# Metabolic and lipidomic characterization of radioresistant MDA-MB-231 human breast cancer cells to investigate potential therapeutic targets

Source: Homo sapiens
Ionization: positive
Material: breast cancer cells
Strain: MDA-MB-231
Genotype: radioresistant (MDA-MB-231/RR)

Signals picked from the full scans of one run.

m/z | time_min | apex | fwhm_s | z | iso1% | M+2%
595.9 | 0.64 | 2.6e4 | 5 | - | - | -
796.6 | 0.64 | 2.5e4 | 10 | - | - | -
591.9 | 0.64 | 2.1e4 | 4 | - | - | -
675.6 | 0.64 | 1.8e4 | 3 | - | - | -
523.2 | 0.64 | 1.6e4 | 3 | - | - | -
594.7 | 0.64 | 3.3e4 | 4 | - | - | -
508.6 | 0.64 | 2.4e4 | 11 | - | - | -
522.5 | 0.64 | 2.2e4 | 6 | - | - | -
763.4 | 0.64 | 2.0e4 | 2 | - | - | -
613.9 | 0.64 | 1.7e4 | 2 | - | - | -
705.2 | 0.64 | 1.7e4 | 2 | - | - | -
722.3 | 0.64 | 1.6e4 | 4 | - | - | -
809.7 | 0.65 | 2.5e4 | 9 | - | - | -
756.7 | 0.65 | 1.8e4 | 2 | - | - | -
780.4 | 0.65 | 1.8e4 | 5 | - | - | -
481.5 | 0.65 | 1.9e4 | 2 | - | - | -
1070.0 | 0.65 | 1.8e4 | 1 | 1 | 90 | -
684.1 | 0.65 | 2.2e4 | 7 | - | - | -
850.6 | 0.65 | 1.8e4 | 5 | - | - | -
1026.6 | 0.65 | 1.7e4 | 1 | 1 | 74 | -
798.3 | 0.65 | 3.0e4 | 4 | - | - | -
816.4 | 0.65 | 2.7e4 | 11 | - | - | -
564.2 | 0.65 | 2.2e4 | 7 | - | - | -
823.8 | 0.65 | 2.1e4 | 7 | - | - | -
783.5 | 0.65 | 2.1e4 | 9 | - | - | -
676.5 | 0.65 | 2.0e4 | 3 | - | - | -
784.6 | 0.65 | 3.6e4 | 6 | - | - | -
578.3 | 0.65 | 3.0e4 | 8 | - | - | -
831.1 | 0.65 | 2.0e4 | 7 | - | - | -
643.3 | 0.65 | 1.9e4 | 1 | 1 | 53 | -
613.4 | 0.65 | 1.6e4 | 2 | - | - | -
758.2 | 0.66 | 3.5e4 | 5 | - | - | -
810.6 | 0.66 | 2.8e4 | 7 | 1 | 71 | -
685.1 | 0.66 | 2.7e4 | 2 | - | - | -
762.9 | 0.66 | 2.3e4 | 7 | - | - | -
703.2 | 0.66 | 2.2e4 | 2 | - | - | -
825.2 | 0.66 | 1.9e4 | 3 | - | - | -
1014.8 | 0.66 | 1.9e4 | 1 | 1 | 93 | -
623.4 | 0.66 | 1.8e4 | 3 | - | - | -
987.4 | 0.66 | 1.8e4 | 1 | - | - | -
